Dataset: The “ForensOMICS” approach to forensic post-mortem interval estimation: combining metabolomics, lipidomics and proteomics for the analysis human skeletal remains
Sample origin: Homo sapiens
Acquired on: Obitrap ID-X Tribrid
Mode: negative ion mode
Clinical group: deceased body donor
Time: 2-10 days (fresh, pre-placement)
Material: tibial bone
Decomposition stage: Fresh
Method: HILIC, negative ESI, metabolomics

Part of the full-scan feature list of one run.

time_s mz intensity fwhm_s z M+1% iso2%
114 613.105 5.9e4 5 - - -
114 529.302 5.3e4 9 - - -
114 869.080 5.2e4 6 - - -
114 477.131 5.1e4 6 - - -
114 429.247 4.4e4 11 - - -
114 570.377 4.3e4 6 - - -
114 497.140 4.0e4 4 - - -
114 359.185 4.0e4 8 - - -
114 980.976 3.6e4 5 - - -
114 573.328 3.4e4 9 - - -
115 651.374 1.1e5 4 1 39 -
115 584.339 1.1e5 4 1 47 -
115 503.321 9.5e4 9 - - -
115 733.106 8.6e4 7 1 33 -
115 624.319 7.6e4 5 1 57 -
115 485.277 7.3e4 10 1 35 -
115 673.355 7.2e4 5 1 47 -
115 545.118 5.8e4 5 - - -
115 741.586 4.2e4 17 - - -
115 455.140 3.5e4 5 - - -
115 681.093 3.5e4 7 - - -
115 809.329 3.3e4 5 - - -
115 423.007 3.2e4 8 - - -
115 554.382 8.0e4 5 1 54 -
115 527.269 7.8e4 9 - - -
115 481.363 6.5e4 5 - - -
115 536.339 6.3e4 4 - - -
115 409.144 6.2e4 8 - - -
115 510.233 6.2e4 5 1 39 -
115 445.294 5.7e4 8 1 36 -
115 523.128 5.5e4 5 - - -
115 372.141 4.9e4 6 - - -
115 659.102 4.6e4 4 - - -
115 410.160 4.4e4 6 - - -
115 749.080 4.4e4 7 - - -
115 511.078 4.0e4 4 - - -
115 591.115 3.5e4 5 - - -
115 552.366 3.2e4 8 - - -
116 447.062 9.7e4 8 1 46 24
116 543.320 7.6e4 6 - - -
116 538.388 5.3e4 5 1 38 -
116 729.496 4.5e4 6 1 69 -
116 445.131 3.9e4 5 - - -
116 551.357 3.5e4 14 - - -
116 383.141 3.4e4 6 - - -
116 593.349 3.4e4 4 - - -
116 741.343 3.3e4 5 - - -
117 371.064 1.6e5 7 - - -
117 501.310 6.9e4 4 1 42 -
117 556.398 5.9e4 7 - - -
117 367.214 5.6e4 5 1 35 -
117 433.010 4.7e4 11 1 38 -
117 534.361 4.4e4 4 - - -
117 402.136 4.4e4 5 - - -
117 625.451 3.7e4 4 - - -
117 572.393 3.7e4 6 - - -
117 548.376 3.4e4 5 - - -
118 748.432 6.3e4 4 1 45 -
118 540.404 5.0e4 5 - - -
118 359.206 4.0e4 5 - - -
118 557.402 3.8e4 7 - - -
118 375.023 3.1e4 5 - - -
118 732.437 1.4e5 4 1 58 17
118 439.352 1.4e5 7 1 30 -
118 665.389 5.8e4 5 1 46 -
118 554.331 5.4e4 9 - - -
118 389.252 5.3e4 7 - - -
118 598.355 5.2e4 5 - - -
118 687.371 4.6e4 5 - - -
118 743.512 4.0e4 4 - - -
118 411.239 3.9e4 6 - - -
118 432.266 3.8e4 13 - - -
118 455.266 3.6e4 7 - - -
118 389.075 3.4e4 8 - - -
119 637.488 5.5e4 7 - - -
119 456.342 5.4e4 7 - - -
119 372.064 4.9e4 7 - - -
119 747.122 4.7e4 7 - - -
119 373.201 4.6e4 9 - - -
119 497.026 3.8e4 9 - - -
119 739.461 3.7e4 13 - - -
119 549.116 3.3e4 4 - - -
120 611.147 9.7e4 7 1 38 -
120 638.335 6.5e4 5 1 48 -
120 559.134 3.9e4 4 - - -
120 435.294 3.9e4 7 - - -
120 491.147 3.6e4 6 - - -
120 593.476 3.5e4 11 1 44 -
120 733.553 3.5e4 4 - - -
120 537.143 3.4e4 7 - - -
120 437.165 3.3e4 6 - - -
120 543.160 1.7e5 7 1 31 -
120 553.329 9.3e4 6 - - -
120 785.558 7.7e4 5 1 79 24
120 679.135 7.3e4 6 1 33 -
120 679.406 6.2e4 6 - - -
120 701.387 6.0e4 5 1 47 -
120 485.067 5.0e4 4 - - -
120 424.176 4.7e4 7 1 27 -
120 521.081 4.7e4 7 1 43 -
120 459.147 4.5e4 6 - - -
120 605.130 3.4e4 6 - - -
121 431.263 1.4e5 15 - - -
121 365.229 1.4e5 15 - - -
121 417.209 1.1e5 7 1 25 -
121 524.249 5.9e4 5 - - -
121 585.097 5.6e4 4 - - -
121 596.379 5.2e4 18 - - -
121 469.156 4.6e4 5 - - -
121 452.276 4.5e4 5 - - -
121 397.168 3.9e4 12 - - -
121 651.503 3.6e4 11 1 60 -
121 423.160 3.3e4 7 - - -
121 723.466 7.5e4 12 - - -
121 510.982 4.5e4 8 - - -
121 527.357 4.0e4 26 - - -
122 433.216 7.0e4 14 - - -
122 413.252 6.5e4 8 1 40 -
122 355.188 4.4e4 5 - - -
123 425.256 1.1e5 5 1 25 -
123 478.292 3.2e4 6 - - -
123 596.999 1.6e5 6 1 17 -
123 631.999 1.4e5 5 1 19 -
123 604.980 6.1e4 5 - - -
123 749.481 4.0e4 9 1 55 -
123 601.484 3.8e4 7 1 48 -
123 355.284 3.5e4 11 - - -
123 446.162 3.3e4 6 - - -
123 701.481 3.2e4 8 - - -
123 366.233 3.2e4 15 - - -
124 381.245 1.4e5 6 1 29 -
124 353.214 1.3e5 13 1 32 -
124 728.987 9.1e4 5 1 32 -
124 469.282 8.7e4 5 1 26 -
124 603.500 5.3e4 6 1 40 -
124 573.366 4.8e4 4 - - -
124 579.008 3.8e4 4 - - -
124 709.451 3.2e4 32 1 54 -
124 654.021 3.2e4 4 - - -
125 744.473 1.3e5 3 1 50 -
125 805.553 5.3e4 5 1 66 53
125 513.307 5.1e4 7 1 38 -
125 524.998 4.5e4 4 - - -
125 441.283 4.2e4 8 1 46 -
125 658.331 3.7e4 5 1 55 -
125 610.391 3.4e4 3 - - -
125 433.279 1.7e5 6 1 24 -
125 568.434 5.9e4 5 1 40 -
125 480.276 4.6e4 9 - - -
125 592.401 4.6e4 4 - - -
125 431.315 4.3e4 8 - - -
125 428.151 3.6e4 4 - - -
125 506.286 3.3e4 5 - - -
126 1066.993 1.4e5 6 1 31 -
126 627.500 9.8e4 13 - - -
126 711.466 7.8e4 19 1 63 -
126 682.996 6.9e4 6 - - -
126 566.419 6.3e4 6 1 42 -
126 743.601 6.0e4 13 - - -
126 557.369 4.3e4 8 1 49 -
126 389.196 4.1e4 5 - - -
126 594.363 3.9e4 15 - - -
126 501.204 3.7e4 14 - - -
127 760.468 1.2e5 5 1 55 -
127 430.167 1.0e5 6 1 35 -
127 407.255 5.7e4 5 - - -
127 642.004 5.6e4 5 - - -
127 384.177 5.4e4 6 - - -
127 827.449 3.8e4 10 - - -
127 509.287 3.7e4 7 - - -
128 629.515 1.2e5 12 1 63 -
128 553.372 1.1e5 11 - - -
128 482.292 7.0e4 8 - - -
128 741.476 5.4e4 25 - - -
128 725.481 1.4e5 16 - - -
128 667.440 7.4e4 21 1 46 -
128 628.503 5.3e4 8 - - -
128 569.367 4.3e4 15 - - -
128 467.300 4.3e4 8 - - -
128 701.555 4.1e4 12 - - -
128 744.604 3.3e4 13 - - -
128 639.409 3.2e4 9 1 43 -
129 512.297 1.1e5 6 - - -
129 391.224 1.0e5 5 1 22 -
129 697.991 7.6e4 6 - - -
129 737.481 5.1e4 16 - - -
129 713.478 4.7e4 23 - - -
129 559.383 4.6e4 8 1 37 -
129 415.316 1.0e5 6 1 26 -
129 670.972 3.4e4 5 - - -
130 459.292 1.7e5 10 1 30 -
130 616.985 1.4e5 6 - - -
130 579.388 1.2e5 8 1 35 -
130 662.990 8.9e4 6 1 25 -
130 653.424 4.2e4 19 - - -
130 526.865 3.3e4 25 - - -
131 665.006 1.5e5 6 1 20 -
131 794.978 6.6e4 6 - - -
131 659.115 4.3e4 5 1 55 40
131 649.011 4.2e4 5 - - -
131 583.117 4.1e4 4 - - -
131 456.183 4.0e4 6 - - -
131 598.402 3.2e4 8 - - -
131 373.043 1.4e5 7 1 34 -
131 416.336 3.9e4 6 1 33 -
132 529.372 8.5e4 11 - - -
132 571.383 8.2e4 10 1 41 -
132 588.329 7.5e4 5 1 39 -
132 447.310 6.7e4 6 - - -
132 745.506 4.1e4 9 1 69 -
132 541.372 1.4e5 9 1 39 -
132 500.277 6.8e4 6 1 31 -
132 684.338 4.7e4 7 - - -
132 613.393 4.6e4 7 - - -
132 721.451 4.5e4 8 - - -
132 651.472 4.4e4 5 1 41 -
132 595.383 3.3e4 8 - - -
132 587.378 3.2e4 5 - - -
133 555.388 1.7e5 12 1 35 -
133 729.512 1.3e5 8 1 51 15
133 465.320 6.5e4 8 1 42 -
133 743.492 5.5e4 15 - - -
133 585.398 5.4e4 9 - - -
133 632.316 5.1e4 5 - - -
133 627.409 4.5e4 9 - - -
133 421.046 4.2e4 9 - - -
133 417.239 3.6e4 6 - - -
134 559.344 9.9e4 26 - - -
134 597.398 7.8e4 9 - - -
134 685.450 4.0e4 15 - - -
134 375.165 3.7e4 5 - - -
134 511.362 3.2e4 5 - - -
134 730.998 1.5e5 6 1 30 -
134 567.388 1.4e5 8 1 33 -
134 715.003 1.3e5 6 1 28 -
134 751.497 6.7e4 15 1 71 -
134 693.456 6.4e4 14 - - -
134 357.299 6.1e4 8 - - -
134 666.982 5.8e4 7 - - -
134 865.563 3.1e4 12 - - -
135 727.497 1.3e5 15 - - -
135 726.384 5.1e4 9 - - -
135 411.309 4.8e4 8 - - -
135 395.241 4.3e4 5 - - -
135 407.241 3.8e4 6 - - -
135 473.307 3.4e4 9 - - -
135 712.987 3.1e4 6 - - -
135 430.352 3.8e4 5 - - -
136 445.258 1.1e5 42 - - -
136 429.284 8.4e4 6 1 24 -
136 495.331 4.3e4 12 - - -
136 455.299 1.0e5 6 1 23 -
136 641.425 8.0e4 6 1 61 -
136 543.388 5.4e4 7 - - -
136 526.313 5.4e4 5 1 29 -
136 476.276 5.1e4 7 1 31 -
136 773.375 4.2e4 16 1 58 -
136 409.261 4.1e4 4 - - -
136 897.589 3.9e4 15 - - -
136 841.472 3.7e4 13 1 43 -
136 871.609 3.4e4 12 - - -
136 599.413 3.2e4 7 - - -
137 471.331 1.6e5 7 1 32 -
137 483.330 8.3e4 11 1 38 -
137 569.403 7.8e4 7 - - -
137 428.315 4.6e4 4 1 44 -
137 744.491 3.8e4 9 - - -
138 865.601 8.9e4 22 - - -
138 881.595 5.9e4 19 1 56 -
138 443.299 1.6e5 7 1 23 -
138 508.302 9.1e4 6 1 26 -
138 361.124 3.6e4 12 - - -
139 437.325 5.3e4 7 1 34 -
139 388.341 5.2e4 5 - - -
140 581.403 1.5e5 11 - - -
140 772.374 6.7e4 27 - - -
140 631.531 3.9e4 8 1 45 -
140 522.318 3.6e4 5 - - -
141 524.297 1.2e5 10 1 26 -
141 891.616 6.9e4 10 1 63 -
141 739.497 5.9e4 18 1 59 -
141 507.120 5.4e4 6 1 44 -
141 866.604 5.4e4 21 - - -
141 730.327 5.3e4 14 1 58 -
142 907.611 3.7e4 12 - - -
142 841.601 7.5e4 9 1 55 -
142 863.584 7.3e4 14 - - -
142 883.610 6.6e4 13 1 71 -
142 441.320 5.7e4 7 - - -
142 582.407 5.6e4 11 - - -
142 1049.003 4.3e4 6 - - -
142 780.994 4.1e4 6 - - -
142 665.353 3.4e4 11 - - -
143 653.403 1.3e5 5 1 44 -
143 691.438 5.4e4 5 - - -
143 394.331 4.5e4 5 - - -
143 697.408 3.7e4 28 - - -
143 897.627 3.4e4 14 - - -
143 874.247 3.3e4 6 - - -
144 467.336 1.2e5 8 1 27 -
144 457.315 8.1e4 7 1 33 -
144 880.264 6.1e4 7 1 29 -
144 733.487 6.0e4 12 - - -
144 806.260 5.1e4 6 - - -
144 738.273 5.9e4 6 1 27 -
144 880.619 5.1e4 9 - - -
144 535.384 4.1e4 11 - - -
144 734.261 3.7e4 6 - - -
144 750.246 3.5e4 8 - - -
144 818.234 3.1e4 6 - - -
145 691.396 1.3e5 5 1 43 33
145 480.307 1.3e5 6 1 22 -
145 421.297 1.0e5 26 - - -
145 812.277 1.0e5 6 1 37 -
145 592.291 9.6e4 6 1 30 -
145 721.487 9.3e4 11 - - -
145 670.286 9.3e4 6 1 25 -
145 1035.659 8.1e4 4 - - -
145 718.415 7.7e4 6 1 33 -
145 733.134 6.4e4 6 1 46 34
145 560.346 5.9e4 16 - - -
145 767.528 5.3e4 10 - - -
145 839.584 5.2e4 31 1 70 -
145 909.627 5.2e4 8 - - -
145 470.347 4.6e4 6 1 34 -
145 657.136 4.3e4 5 - - -
145 873.606 3.7e4 5 - - -
145 625.305 3.5e4 6 - - -
145 850.572 3.4e4 29 - - -
145 531.371 3.2e4 29 - - -
145 660.279 6.0e4 6 1 36 -
145 598.287 5.3e4 6 - - -
145 536.796 3.3e4 4 - - -
146 879.616 9.8e4 9 - - -
146 530.300 8.4e4 6 - - -
146 682.258 4.7e4 8 - - -
146 666.275 3.7e4 7 - - -
146 383.144 3.4e4 35 - - -
146 702.319 1.0e5 6 1 37 -
146 443.347 5.6e4 4 - - -
146 855.614 5.3e4 8 1 58 -
146 557.319 4.7e4 6 - - -
146 741.513 4.6e4 5 1 42 -
146 1061.674 4.0e4 4 - - -
147 471.331 1.6e5 6 1 30 -
147 419.255 1.6e5 6 1 25 -
147 493.067 1.1e5 9 1 41 28
147 631.440 5.5e4 7 1 52 -
148 749.591 1.0e5 5 1 60 24
148 488.282 6.5e4 4 1 46 -
148 707.545 6.4e4 5 - - -
148 770.306 6.4e4 6 1 45 -
148 371.219 5.5e4 5 - - -
148 361.273 3.8e4 11 - - -
149 867.616 1.1e5 12 1 59 -
149 625.429 9.0e4 5 1 48 -
149 783.559 9.0e4 7 1 52 -
149 823.553 5.4e4 15 - - -
149 403.156 5.3e4 5 - - -
149 753.512 5.1e4 14 - - -
149 637.430 5.0e4 7 1 52 -
149 570.337 4.9e4 23 - - -
149 439.304 4.9e4 4 - - -
149 602.368 4.7e4 5 - - -
149 837.568 4.4e4 9 - - -
149 881.632 3.9e4 9 1 84 -
149 779.528 3.4e4 29 1 53 -
149 861.567 3.3e4 22 - - -
149 479.334 1.5e5 9 - - -
149 657.456 7.3e4 8 1 42 -
149 728.496 6.7e4 14 - - -
149 668.473 5.0e4 5 - - -
149 722.489 4.1e4 13 - - -
150 353.141 1.5e5 4 1 26 -
150 651.445 1.3e5 8 1 51 -
150 422.326 1.1e5 5 1 19 -
150 755.529 9.6e4 4 1 38 -
150 893.632 9.3e4 12 - - -
150 723.502 8.0e4 9 1 46 -
150 849.569 5.6e4 25 - - -
150 805.621 4.2e4 8 - - -
150 841.563 4.0e4 4 - - -
150 716.457 3.6e4 9 - - -
150 366.086 3.5e4 22 - - -
150 686.427 3.2e4 17 - - -
151 697.485 1.7e5 11 1 40 16
151 781.544 8.3e4 9 1 58 -
151 852.555 7.8e4 6 1 77 21
151 597.398 5.1e4 8 1 42 -
151 553.034 4.4e4 7 1 58 -
151 592.360 4.3e4 6 - - -
151 480.337 5.0e4 9 - - -
151 585.490 3.6e4 4 - - -
152 537.378 4.4e4 9 - - -
152 413.325 6.5e4 8 1 38 -
152 613.429 3.4e4 7 - - -
153 433.330 6.0e4 10 1 35 -
153 552.347 5.6e4 5 - - -
153 689.391 3.1e4 30 - - -
154 464.282 4.2e4 5 1 37 -
